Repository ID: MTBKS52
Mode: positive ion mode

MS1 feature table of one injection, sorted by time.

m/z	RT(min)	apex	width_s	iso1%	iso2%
113.021	1.49	6.7e1	4	-	-
449.959	1.49	5.7e1	5	-	-
261.051	1.49	3.1e1	3	-	-
118.082	1.49	1.8e1	5	-	-
113.962	1.49	1.5e1	5	-	-
125.021	1.50	5.7e1	5	-	-
143.029	1.50	5.5e1	4	-	-
450.967	1.50	5.4e1	2	-	-
141.012	1.50	4.8e1	4	-	-
184.999	1.50	3.4e1	3	-	-
451.968	1.50	3.1e1	5	-	-
189.034	1.50	2.8e1	5	-	-
442.966	1.50	2.6e1	4	-	-
247.121	1.51	3.2e1	3	-	-
588.049	1.51	2.4e1	4	-	-
123.004	1.51	2.0e1	3	-	-
148.052	1.51	4.0e1	8	-	-
189.119	1.51	2.6e1	4	-	-
175.019	1.52	5.7e1	3	-	-
407.014	1.52	4.0e1	5	-	-
435.973	1.52	2.6e1	4	-	-
874.916	1.52	1.5e1	4	-	-
406.137	1.53	2.8e1	3	-	-
338.078	1.55	5.7e1	6	-	-
229.149	1.55	5.6e1	5	-	-
229.146	1.56	6.4e1	4	-	-
568.123	1.56	3.2e1	5	-	-
141.951	1.56	2.0e1	4	-	-
544.114	1.56	4.3e1	4	-	-
188.092	1.56	1.4e1	6	-	-
189.040	1.57	2.0e1	3	-	-
115.035	1.57	1.5e1	6	-	-
130.966	1.59	2.2e1	7	-	-
158.962	1.60	2.5e1	4	-	-
228.961	1.62	4.3e1	5	-	-
182.078	1.62	3.6e1	5	-	-
524.180	1.62	1.4e1	3	-	-
130.046	1.62	5.3e1	9	-	-
141.956	1.62	3.4e1	6	-	-
256.119	1.63	3.2e1	8	-	-
127.038	1.65	1.5e1	3	-	-
148.056	1.66	1.7e1	6	-	-
166.053	1.68	3.3e1	6	-	-
128.949	1.70	2.6e1	10	-	-
337.075	1.70	1.6e1	4	-	-
147.035	1.72	2.0e1	3	-	-
145.930	1.74	1.7e1	4	-	-
141.953	1.75	4.4e1	6	-	-
130.964	1.75	2.6e1	10	-	-
127.039	1.78	1.4e1	7	-	-
121.060	1.79	3.2e1	5	-	-
696.062	1.80	7.0e1	4	49	-
184.998	1.80	1.6e1	7	-	-
148.052	1.80	1.5e1	5	-	-
538.109	1.81	4.8e1	7	-	-
556.125	1.81	3.1e1	4	-	-
158.958	1.82	3.9e1	15	-	-
673.152	1.82	3.0e1	3	-	-
290.565	1.82	2.0e1	4	-	-
189.036	1.83	1.5e1	4	-	-
333.133	1.83	5.1e1	3	-	-
113.960	1.86	3.3e1	6	-	-
259.044	1.86	3.3e1	2	-	-
319.970	1.86	1.5e1	3	-	-
205.109	1.87	2.0e1	4	-	-
166.054	1.88	7.2e1	7	-	-
524.184	1.88	4.3e1	5	-	-
298.557	1.88	4.2e1	4	-	-
219.131	1.88	3.9e1	5	-	-
119.044	1.88	3.8e1	6	-	-
148.048	1.88	2.4e1	4	-	-
119.048	1.89	4.1e1	5	-	-
275.557	1.89	2.7e1	3	-	-
830.263	1.89	2.3e1	4	-	-
152.055	1.89	3.7e1	4	-	-
221.085	1.89	2.6e1	4	-	-
450.179	1.89	2.2e1	3	-	-
270.159	1.89	1.4e1	2	-	-
189.951	1.90	3.8e1	4	-	-
152.050	1.90	2.6e1	4	-	-
217.945	1.90	2.1e1	6	-	-
159.020	1.91	2.8e1	5	-	-
229.150	1.92	6.1e1	8	-	-
247.119	1.92	3.5e1	4	-	-
170.038	1.93	4.8e1	4	-	-
169.008	1.94	3.5e1	4	-	-
462.241	1.95	3.4e1	3	-	-
141.955	1.99	3.2e1	12	-	-
128.949	2.00	2.8e1	7	-	-
130.961	2.00	2.5e1	9	-	-
780.287	2.02	5.5e1	2	-	-
133.100	2.04	8.1e1	5	-	-
288.196	2.04	2.7e1	5	-	-
116.068	2.04	2.3e1	4	-	-
284.092	2.05	8.0e1	3	-	-
474.206	2.05	2.7e1	4	-	-
447.191	2.05	2.0e1	2	-	-
133.102	2.05	8.1e1	5	-	-
326.180	2.09	1.7e1	4	-	-
261.134	2.11	4.8e1	4	-	-
141.955	2.11	4.2e1	15	-	-
184.055	2.11	3.2e1	3	-	-
334.150	2.12	6.1e1	3	-	-
171.024	2.13	2.0e1	5	-	-
158.958	2.14	5.9e1	12	-	-
123.039	2.16	1.8e1	3	-	-
384.012	2.16	1.5e1	4	-	-
145.045	2.16	1.8e1	5	-	-
478.086	2.17	4.4e1	5	-	-
338.055	2.17	1.7e1	4	-	-
481.091	2.18	6.1e1	4	-	-
569.118	2.20	3.4e1	4	-	-
128.948	2.22	3.7e1	10	-	-
130.963	2.23	3.5e1	12	-	-
150.050	2.23	2.4e1	2	-	-
151.091	2.27	2.5e1	3	-	-
160.071	2.27	6.6e1	4	-	-
323.055	2.27	2.2e1	5	-	-
130.048	2.27	1.4e1	5	-	-
140.043	2.29	1.7e1	4	-	-
109.023	2.30	2.3e1	2	-	-
325.071	2.31	1.7e1	3	-	-
128.947	2.32	3.9e1	7	-	-
141.049	2.32	1.5e1	6	-	-
388.215	2.33	3.4e1	4	-	-
286.137	2.33	6.0e1	3	-	-
283.119	2.33	5.8e1	4	-	-
130.962	2.33	3.7e1	6	-	-
114.970	2.34	1.5e1	4	-	-
139.031	2.35	2.0e1	3	-	-
145.927	2.37	1.5e1	10	-	-
217.147	2.38	6.3e1	3	-	-
179.042	2.39	4.9e1	4	-	-
113.960	2.39	4.0e1	29	-	-
328.183	2.41	4.4e1	5	-	-
162.020	2.41	2.0e1	7	-	-
187.055	2.44	4.4e1	2	-	-
141.954	2.44	4.2e1	29	-	-
169.045	2.45	4.9e1	4	-	-
186.953	2.45	1.8e1	3	-	-
443.149	2.48	2.7e1	3	-	-
452.162	2.49	3.1e1	3	-	-
141.951	2.49	3.1e1	6	-	-
247.960	2.51	4.3e1	4	-	-
186.958	2.52	2.4e1	3	-	-
107.047	2.54	2.4e1	4	-	-
149.053	2.55	6.6e1	2	-	-
103.051	2.55	5.3e1	3	-	-
452.160	2.55	3.4e1	5	-	-
158.956	2.58	7.5e1	22	-	-
113.962	2.58	4.4e1	15	-	-
137.056	2.59	5.2e1	3	-	-
379.153	2.59	3.9e1	3	-	-
338.092	2.60	5.1e1	7	-	-
128.946	2.60	4.2e1	5	-	-
206.040	2.60	3.2e1	2	-	-
169.046	2.63	3.4e1	4	-	-
130.965	2.63	3.3e1	4	-	-
332.170	2.63	1.5e1	3	-	-
137.019	2.64	2.5e1	4	-	-
125.058	2.64	1.6e1	4	-	-
369.987	2.65	7.5e1	4	-	-
155.028	2.65	5.5e1	4	-	-
203.128	2.65	5.4e1	4	-	-
141.951	2.65	2.5e1	4	-	-
382.162	2.66	5.3e1	2	-	-
111.016	2.66	1.7e1	14	-	-
308.078	2.70	7.5e1	5	-	-
242.093	2.71	7.1e1	3	-	-
441.133	2.71	3.4e1	3	-	-
221.117	2.71	6.0e1	3	-	-
251.055	2.73	1.6e1	5	-	-
279.128	2.74	6.0e1	4	-	-
173.125	2.74	2.7e1	4	-	-
158.076	2.76	3.4e1	6	-	-
159.022	2.78	4.5e1	4	-	-
260.154	2.79	5.1e1	4	-	-
322.201	2.79	3.2e1	3	-	-
130.962	2.80	4.1e1	23	-	-
186.951	2.80	2.3e1	20	-	-
422.161	2.80	2.2e1	4	-	-
141.955	2.81	3.6e1	13	-	-
111.015	2.81	1.8e1	4	-	-
128.948	2.82	4.1e1	21	-	-
254.080	2.85	3.6e1	3	-	-
199.053	2.86	2.9e1	3	-	-
189.119	2.88	4.5e1	3	-	-
816.384	2.88	2.6e1	4	46	-
186.953	2.88	2.1e1	4	-	-
158.956	2.90	7.4e1	15	-	-
363.154	2.91	5.7e1	3	-	-
130.963	2.91	4.2e1	24	-	-
360.203	2.92	2.3e1	4	-	-
135.094	2.93	4.2e1	4	-	-
314.166	2.93	3.3e1	2	-	-
243.125	2.93	4.9e1	3	-	-
145.924	2.93	1.7e1	3	-	-
186.953	2.95	2.5e1	3	-	-
157.077	2.96	1.5e1	9	-	-
113.960	3.00	5.0e1	24	-	-
